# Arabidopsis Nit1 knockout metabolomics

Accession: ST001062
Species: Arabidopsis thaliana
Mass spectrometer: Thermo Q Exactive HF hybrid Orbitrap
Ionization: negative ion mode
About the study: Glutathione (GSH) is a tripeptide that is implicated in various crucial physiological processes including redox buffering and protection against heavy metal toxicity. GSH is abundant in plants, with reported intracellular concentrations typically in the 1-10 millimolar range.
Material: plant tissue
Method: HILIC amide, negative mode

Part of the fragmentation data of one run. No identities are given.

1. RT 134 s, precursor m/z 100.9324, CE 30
100.932 : 999
59.013 : 21

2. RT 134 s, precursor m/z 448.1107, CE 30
61.987 : 999

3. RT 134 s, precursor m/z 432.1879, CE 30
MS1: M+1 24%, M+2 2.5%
61.987 : 999

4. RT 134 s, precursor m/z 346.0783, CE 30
216.378 : 42
61.987 : 999

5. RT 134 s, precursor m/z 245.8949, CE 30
245.895 : 411
199.901 : 388
61.987 : 999

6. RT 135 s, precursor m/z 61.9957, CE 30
61.987 : 999

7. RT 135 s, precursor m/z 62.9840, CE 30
62.991 : 315
62.984 : 999

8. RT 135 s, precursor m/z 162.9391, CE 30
116.920 : 441
61.987 : 999

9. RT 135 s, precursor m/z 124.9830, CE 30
121.252 : 839
105.335 : 967
86.066 : 911
75.557 : 919
66.127 : 862
61.987 : 999

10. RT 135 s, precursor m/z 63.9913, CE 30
63.991 : 999

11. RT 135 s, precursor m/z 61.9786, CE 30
61.987 : 999

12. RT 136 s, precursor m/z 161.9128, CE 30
161.913 : 324
115.920 : 999
61.987 : 134

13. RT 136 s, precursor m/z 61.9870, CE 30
61.987 : 999

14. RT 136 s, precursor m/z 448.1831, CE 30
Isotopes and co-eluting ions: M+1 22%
61.987 : 999

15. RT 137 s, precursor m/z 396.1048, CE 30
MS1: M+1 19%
61.987 : 999

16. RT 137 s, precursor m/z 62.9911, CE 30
62.991 : 298
62.984 : 999

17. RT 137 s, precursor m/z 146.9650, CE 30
87.008 : 95
61.987 : 999

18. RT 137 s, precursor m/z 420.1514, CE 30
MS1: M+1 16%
61.987 : 999

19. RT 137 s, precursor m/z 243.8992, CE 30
243.899 : 458
215.920 : 32
197.906 : 471
151.914 : 29
103.919 : 29
61.987 : 999

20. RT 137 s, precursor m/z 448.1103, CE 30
61.987 : 999

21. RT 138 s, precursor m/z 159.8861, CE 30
159.886 : 504
113.925 : 416
61.987 : 999

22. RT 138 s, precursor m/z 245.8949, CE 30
245.895 : 418
199.901 : 411
63.991 : 21
61.987 : 999

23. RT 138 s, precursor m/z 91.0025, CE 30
70.838 : 999
60.904 : 821

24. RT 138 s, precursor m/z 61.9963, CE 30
61.987 : 999

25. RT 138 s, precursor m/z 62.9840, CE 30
62.991 : 289
62.984 : 999

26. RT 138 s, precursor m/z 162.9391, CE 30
116.920 : 472
61.987 : 999

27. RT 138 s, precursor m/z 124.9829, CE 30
120.819 : 464
109.525 : 449
98.916 : 391
75.414 : 391
70.919 : 366
61.987 : 999
51.531 : 335

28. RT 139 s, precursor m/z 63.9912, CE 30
63.991 : 999

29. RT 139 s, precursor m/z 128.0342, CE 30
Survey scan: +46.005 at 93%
128.034 : 999
102.606 : 17
101.834 : 18
83.457 : 18
72.814 : 17

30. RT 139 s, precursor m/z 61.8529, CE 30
61.987 : 999

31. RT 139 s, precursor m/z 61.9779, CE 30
61.987 : 999

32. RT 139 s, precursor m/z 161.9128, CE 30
161.913 : 259
115.920 : 999
61.987 : 97

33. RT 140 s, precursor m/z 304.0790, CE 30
257.894 : 150
241.899 : 89
213.917 : 66
211.901 : 217
195.906 : 76
165.907 : 202
149.913 : 23
61.987 : 999

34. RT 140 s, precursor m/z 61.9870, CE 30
61.987 : 999

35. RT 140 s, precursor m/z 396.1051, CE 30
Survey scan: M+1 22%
61.987 : 999

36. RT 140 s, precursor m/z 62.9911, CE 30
62.991 : 303
62.984 : 999

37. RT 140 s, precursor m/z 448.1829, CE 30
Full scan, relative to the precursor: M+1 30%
61.987 : 999

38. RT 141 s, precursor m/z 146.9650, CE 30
87.008 : 46
61.987 : 999

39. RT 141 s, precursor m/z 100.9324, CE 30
100.932 : 999
71.958 : 22

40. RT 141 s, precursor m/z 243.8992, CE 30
243.900 : 459
215.920 : 35
197.906 : 449
151.914 : 28
103.919 : 30
61.987 : 999

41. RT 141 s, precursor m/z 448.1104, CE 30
61.987 : 999

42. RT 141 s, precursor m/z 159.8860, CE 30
159.886 : 458
113.925 : 513
61.987 : 999

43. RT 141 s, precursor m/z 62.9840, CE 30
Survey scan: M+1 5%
62.991 : 304
62.984 : 999

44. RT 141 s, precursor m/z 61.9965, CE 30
61.987 : 999

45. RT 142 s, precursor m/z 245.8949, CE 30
245.895 : 402
199.901 : 402
61.987 : 999

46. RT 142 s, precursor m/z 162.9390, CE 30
116.920 : 508
61.987 : 999

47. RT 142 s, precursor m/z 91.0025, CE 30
58.421 : 942
52.824 : 999

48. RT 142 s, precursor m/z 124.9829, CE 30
69.925 : 174
61.987 : 999
59.342 : 165
59.181 : 186
59.069 : 157
58.247 : 171
57.317 : 181
51.166 : 179
50.401 : 169

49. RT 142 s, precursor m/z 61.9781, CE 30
61.987 : 999

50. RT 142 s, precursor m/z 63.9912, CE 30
63.991 : 999

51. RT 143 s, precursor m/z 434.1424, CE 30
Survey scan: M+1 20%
371.146 : 24
294.135 : 193
279.111 : 50
61.987 : 999

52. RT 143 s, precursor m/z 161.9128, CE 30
161.913 : 305
115.920 : 999
61.987 : 82

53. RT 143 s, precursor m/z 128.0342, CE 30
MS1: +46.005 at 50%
128.034 : 999
87.957 : 22
82.029 : 26
79.910 : 16

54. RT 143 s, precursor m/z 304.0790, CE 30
257.894 : 217
241.899 : 119
215.951 : 30
213.917 : 84
211.901 : 266
195.905 : 94
165.907 : 226
61.987 : 999

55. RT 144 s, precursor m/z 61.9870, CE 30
61.987 : 999

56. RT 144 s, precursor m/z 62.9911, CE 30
62.991 : 300
62.984 : 999

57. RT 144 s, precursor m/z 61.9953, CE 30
61.987 : 999

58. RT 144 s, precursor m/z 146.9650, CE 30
61.987 : 999

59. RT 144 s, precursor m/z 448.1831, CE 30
61.987 : 999

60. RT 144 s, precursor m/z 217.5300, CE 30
146.061 : 899
144.045 : 999
116.928 : 977
114.077 : 825
113.925 : 849
